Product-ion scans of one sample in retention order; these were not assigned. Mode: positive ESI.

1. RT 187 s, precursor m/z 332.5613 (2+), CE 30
- 589.998,58
- 298.017,53
- 200.480,53
- 157.756,58
- 143.763,53
- 137.066,57
- 136.062,983
- 124.058,60
- 123.055,999
- 108.778,52
- 104.561,57
- 97.029,100
- 85.400,63
- 76.471,50
- 54.874,48

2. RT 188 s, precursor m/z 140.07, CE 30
- 140.068,739
- 122.044,42
- 121.040,215
- 120.981,29
- 117.966,76
- 116.966,999
- 115.970,38
- 114.089,78
- 111.969,22
- 102.971,73
- 98.956,51
- 84.960,254
- 80.946,139
- 74.097,424

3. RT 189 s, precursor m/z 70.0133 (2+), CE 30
- 139.202,54
- 134.116,48
- 112.437,50
- 87.904,49
- 77.078,45
- 76.516,494
- 67.511,90
- 63.546,48
- 61.812,44
- 56.966,999
- 50.111,45

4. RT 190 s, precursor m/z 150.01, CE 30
- 138.992,40
- 132.998,44
- 132.004,40
- 130.967,30
- 125.962,117
- 123.014,56
- 122.020,645
- 120.981,183
- 107.951,45
- 105.004,76
- 102.971,323
- 99.004,182
- 97.008,31
- 90.904,42
- 85.964,30
- 84.961,999
- 56.966,47

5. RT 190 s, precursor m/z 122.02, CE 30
- 122.020,293
- 105.004,117
- 102.971,275
- 97.008,76
- 86.993,24
- 85.964,32
- 84.960,999
- 56.966,100

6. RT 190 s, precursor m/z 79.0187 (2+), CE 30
- 88.024,41
- 85.521,82
- 79.019,21
- 76.516,425
- 67.511,226
- 58.505,32
- 56.966,999

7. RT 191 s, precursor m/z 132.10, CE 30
- 132.102,36
- 123.014,50
- 122.020,50
- 113.964,93
- 108.959,45
- 105.004,81
- 102.971,48
- 90.949,123
- 87.101,60
- 86.097,999
- 84.961,181
- 72.938,206
- 69.034,32
- 56.966,40

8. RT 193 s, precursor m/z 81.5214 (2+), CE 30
- 103.420,24
- 97.008,31
- 87.518,25
- 85.521,31
- 84.960,34
- 79.055,35
- 78.512,95
- 76.516,395
- 69.508,26
- 67.511,175
- 60.959,217
- 56.966,999
- 54.035,23
- 53.039,73
- 50.787,21

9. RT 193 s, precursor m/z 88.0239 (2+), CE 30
- 88.024,138
- 85.521,127
- 79.019,63
- 76.516,395
- 70.066,56
- 67.511,242
- 60.045,27
- 58.505,41
- 56.966,999

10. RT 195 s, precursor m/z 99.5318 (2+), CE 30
- 116.995,74
- 97.029,75
- 97.008,754
- 88.024,493
- 85.521,169
- 83.013,73
- 82.030,41
- 79.019,219
- 78.998,189
- 76.516,543
- 72.045,138
- 71.050,73
- 67.511,282
- 60.987,63
- 58.505,58
- 57.045,72
- 56.966,999
- 55.019,39

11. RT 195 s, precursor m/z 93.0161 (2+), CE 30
- 120.981,67
- 119.280,37
- 115.369,42
- 112.635,36
- 102.970,174
- 95.050,189
- 91.011,41
- 87.517,66
- 84.960,488
- 78.512,203
- 76.516,45
- 75.996,33
- 75.027,63
- 69.507,160
- 62.824,38
- 60.959,358
- 57.034,39
- 56.966,999

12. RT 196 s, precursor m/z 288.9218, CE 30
- 281.274,97
- 225.033,104
- 220.938,113
- 172.184,108
- 90.977,999
- 58.990,82

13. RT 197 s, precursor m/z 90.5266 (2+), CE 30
- 88.024,134
- 85.521,111
- 79.018,101
- 76.516,488
- 72.938,32
- 67.511,289
- 58.505,41
- 56.966,999

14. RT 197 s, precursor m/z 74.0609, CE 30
- 74.061,999
- 70.872,22
- 68.825,22
- 58.030,50
- 57.034,290
- 56.966,478
- 56.050,182
- 54.996,20

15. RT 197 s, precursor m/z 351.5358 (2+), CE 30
- 629.248,55
- 483.996,90
- 462.810,60
- 148.341,60
- 141.074,45
- 136.062,87
- 123.055,999
- 105.106,47
- 99.935,46
- 87.395,49
- 79.149,50
- 53.352,47
- 53.208,49

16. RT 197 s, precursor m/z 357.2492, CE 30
- 357.250,999
- 327.244,66
- 275.832,92
- 229.154,95
- 217.804,77
- 142.087,151
- 140.177,69
- 90.977,107
- 84.082,91
- 72.082,141
- 63.005,60

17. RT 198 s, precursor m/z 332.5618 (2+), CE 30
- 348.070,81
- 232.084,30
- 137.067,46
- 136.062,827
- 124.059,76
- 123.055,999
- 106.029,33
- 97.029,139

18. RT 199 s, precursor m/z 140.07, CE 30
- 140.068,756
- 121.040,54
- 120.981,25
- 117.966,69
- 116.966,999
- 115.971,38
- 114.089,83
- 102.971,65
- 98.956,42
- 84.960,262
- 80.946,140
- 74.097,441

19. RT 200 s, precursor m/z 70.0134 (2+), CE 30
- 118.916,52
- 97.876,58
- 91.235,73
- 90.837,63
- 77.390,64
- 76.516,346
- 75.623,52
- 67.511,293
- 67.298,49
- 56.966,999

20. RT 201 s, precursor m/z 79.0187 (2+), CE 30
- 88.024,39
- 85.521,64
- 79.019,22
- 76.516,417
- 67.511,271
- 58.505,37
- 56.966,999

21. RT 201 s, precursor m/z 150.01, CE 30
- 138.992,31
- 132.998,30
- 132.003,57
- 128.020,23
- 125.961,88
- 123.014,42
- 122.020,492
- 120.981,142
- 107.951,31
- 105.004,68
- 102.971,310
- 99.004,156
- 97.008,43
- 90.904,27
- 89.941,30
- 85.964,25
- 84.960,999
- 56.966,48

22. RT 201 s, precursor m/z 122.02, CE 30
- 122.020,285
- 105.004,110
- 102.971,287
- 97.008,73
- 95.050,20
- 86.993,22
- 85.964,26
- 84.960,999
- 80.050,27
- 56.966,102

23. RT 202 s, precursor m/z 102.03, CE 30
- 99.004,43
- 97.008,37
- 88.024,31
- 85.029,32
- 84.960,999
- 79.019,22
- 71.953,30
- 60.045,75
- 56.966,370

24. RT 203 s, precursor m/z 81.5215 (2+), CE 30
- 97.008,27
- 87.517,21
- 85.521,95
- 84.960,33
- 79.055,21
- 78.513,143
- 76.516,344
- 74.037,20
- 69.507,44
- 67.511,135
- 60.959,290
- 56.966,999
- 53.039,170

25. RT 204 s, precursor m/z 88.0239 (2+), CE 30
- 97.029,28
- 88.024,146
- 85.521,126
- 79.019,61
- 76.516,449
- 72.082,21
- 70.066,57
- 67.511,253
- 60.045,25
- 58.506,40
- 56.966,999

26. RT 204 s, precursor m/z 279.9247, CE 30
- 246.925,999
- 218.929,908
- 187.025,424
- 156.194,408
- 149.024,433
- 83.032,446
- 76.998,447

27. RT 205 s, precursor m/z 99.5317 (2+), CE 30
- 116.995,71
- 97.029,83
- 97.008,827
- 88.024,469
- 85.521,181
- 83.014,85
- 82.030,42
- 79.019,231
- 78.998,145
- 76.516,521
- 72.045,142
- 71.050,96
- 69.034,32
- 67.511,258
- 60.987,52
- 57.046,53
- 56.966,999
- 55.019,54

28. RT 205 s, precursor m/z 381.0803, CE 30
- 363.800,296
- 332.504,323
- 136.505,253
- 133.669,245
- 123.056,999
- 101.679,251
- 63.257,239
- 56.962,266

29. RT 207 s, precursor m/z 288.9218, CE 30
- 184.808,118
- 90.977,999
- 55.957,105

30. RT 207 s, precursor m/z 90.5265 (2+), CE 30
- 88.024,171
- 85.521,82
- 79.019,80
- 76.516,479
- 72.938,31
- 67.511,243
- 58.505,29
- 56.966,999

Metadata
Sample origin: Zea mays
Instrument: Thermo Q Exactive Orbitrap
Sample: treatment: control temperature (normal day / normal night); material: Maize kernel; time: 16 days after pollination; method: positive mode; chromatography: Reversed phase; ACE Excel 2 C18-PFP (100 x 2.1mm, 2um)
Study: 2014 Biotron Experiment Metabolites
